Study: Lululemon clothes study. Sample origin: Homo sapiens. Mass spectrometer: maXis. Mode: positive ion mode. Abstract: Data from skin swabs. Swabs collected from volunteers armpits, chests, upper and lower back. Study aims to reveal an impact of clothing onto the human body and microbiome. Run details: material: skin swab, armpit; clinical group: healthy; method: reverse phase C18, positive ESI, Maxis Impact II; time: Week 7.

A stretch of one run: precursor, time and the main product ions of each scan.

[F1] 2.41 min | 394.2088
intense: 156.077 | moderate: 95.062,120.086,147.083,168.103,209.076,216.087,233.106,253.013,265.070,336.850,364.208,381.224,394.208

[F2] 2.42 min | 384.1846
intense: 109.083,204.016,224.109,328.110,384.186 | moderate: 117.066,120.064,129.100,149.090,199.148,222.030,238.913,286.223,382.239

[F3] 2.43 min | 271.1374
intense: 181.110,193.137,224.158,234.952,239.131,248.139,268.163,271.139 | moderate: 88.043,93.069,179.131,202.125,216.129,262.134

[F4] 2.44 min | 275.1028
intense: 159.092,184.073,202.086,275.103 | moderate: 109.062,156.082,161.083,168.075,188.073,229.089,231.173,232.116,245.068,258.081

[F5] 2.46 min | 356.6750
intense: 120.081,356.677 | moderate: 121.084,165.101,242.128,244.094,247.051,259.111,263.143,272.135,290.155,305.153,338.164,348.163

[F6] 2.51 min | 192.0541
intense: 83.086,84.088,85.064,129.076,137.056,144.001,153.092,156.063,156.076,157.080,173.085,175.087 | moderate: 143.001

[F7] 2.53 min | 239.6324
intense: 76.039,116.016,162.023 | moderate: 85.029,102.007,118.014,139.111,144.012,144.103,158.100,188.120,216.121,231.121 | faint: 129.072

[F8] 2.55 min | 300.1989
intense: 102.091,123.117,193.139,202.106,216.124,300.200 | moderate: 128.107,159.064,177.093,217.126,236.102,254.121,281.134,282.111

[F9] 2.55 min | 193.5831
intense: 173.072,182.077 | moderate: 95.048,97.102,107.083,109.098,125.096,128.990,146.054,156.026,164.067,167.127,173.956,176.996

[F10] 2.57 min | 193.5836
intense: 83.092,134.097,138.065,170.977,173.077,174.969,175.037,176.976,182.078,185.024 | moderate: 146.085,181.029,191.817

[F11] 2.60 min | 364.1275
intense: 85.065,127.076,155.070,192.054,201.059,203.058,211.029,221.068,229.037,247.050,278.108,357.124 | moderate: 167.044,265.062

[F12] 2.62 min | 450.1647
intense: 127.075,147.056,155.069,156.075,192.053,193.016,229.037,247.049,272.152,276.123,277.111,278.093,279.130,401.112

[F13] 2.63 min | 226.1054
intense: 226.104 | moderate: 91.055,113.018,125.094,127.072,144.113,167.145,206.986,208.070,209.045,209.152,217.123,220.070

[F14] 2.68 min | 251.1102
intense: 78.937,83.087,97.101,135.118,142.026,144.843,172.033,195.102,233.088,233.109,234.089,234.949,241.097,243.109

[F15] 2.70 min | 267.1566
intense: 267.157 | moderate: 122.032,162.026,162.113,197.104,261.113 | faint: 99.046,116.014,123.084,160.086,187.080,202.092,217.091,264.208

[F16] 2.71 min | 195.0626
intense: 195.063 | moderate: 84.080,98.107,109.100,130.066,140.962,143.182,150.061,176.984,178.109 | faint: 135.037

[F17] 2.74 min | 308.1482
intense: 130.050,147.076,221.043,299.144,300.137,308.151 | moderate: 129.072,142.020,178.041,183.047,185.024,201.051,237.102,242.111

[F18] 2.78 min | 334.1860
intense: 334.186 | moderate: 98.008,109.099,111.081,113.061,146.115,171.117,177.102,223.167,263.165,270.095,286.138,299.223,327.146

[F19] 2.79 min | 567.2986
intense: 279.129,311.155 | moderate: 111.081,239.138,257.150,285.083,299.068,308.149,309.145,310.156,312.161,313.152,314.165,565.770

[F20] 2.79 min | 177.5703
intense: 111.080,124.008,157.057,160.011,166.065 | moderate: 111.047,112.098,134.062,136.976,142.017,146.096,152.065,157.029,159.037

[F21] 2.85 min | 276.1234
intense: 111.079,155.067,221.069,229.038,247.049 | moderate: 85.068,93.074,109.062,125.096,147.076,151.046,202.149,243.158,267.051

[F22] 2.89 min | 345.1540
intense: 155.071 | moderate: 127.076,156.074,173.081 | faint: 81.068,85.066,109.066,128.078,157.079,174.084,179.047,181.047,185.167,269.141

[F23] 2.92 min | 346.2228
intense: 346.224 | moderate: 99.081,130.046,144.105,167.106,220.077,232.115,235.130,240.127,259.119,269.138 | faint: 125.060,145.049,233.116

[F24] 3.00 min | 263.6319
intense: 189.113,227.128,228.130,245.135 | moderate: 97.099,104.994,106.010,107.087,125.094,136.050,151.112,154.044,227.099,246.145

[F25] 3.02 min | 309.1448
intense: 309.144 | moderate: 105.004,109.097,123.116,151.107,162.025,204.105,211.175,257.211,273.121,273.155,285.109,290.137,291.130

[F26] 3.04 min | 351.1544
intense: 116.016,138.097,155.144,156.147,169.057,170.060,177.033,235.111,247.058,279.128,316.157,333.192,334.185,335.247

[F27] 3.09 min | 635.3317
intense: 363.193,364.204,365.175,366.173 | moderate: 99.080,151.110,162.025,344.041,348.149,359.077,365.098,391.207,586.806,599.528

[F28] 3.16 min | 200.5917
intense: 98.105,125.031,157.077,159.055,162.058,164.064,166.083,170.054,180.156,185.116,188.060,189.084,194.155,198.081

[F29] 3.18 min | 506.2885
intense: 269.176,506.288 | moderate: 167.143,186.114,189.041,193.090,213.124,256.133,265.144,267.165,293.147,359.164,466.725,499.533

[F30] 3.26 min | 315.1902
intense: 76.041,85.030,129.064,130.049,162.111,169.122,183.147,230.143,240.155,244.158,254.159,297.181,298.217,315.186
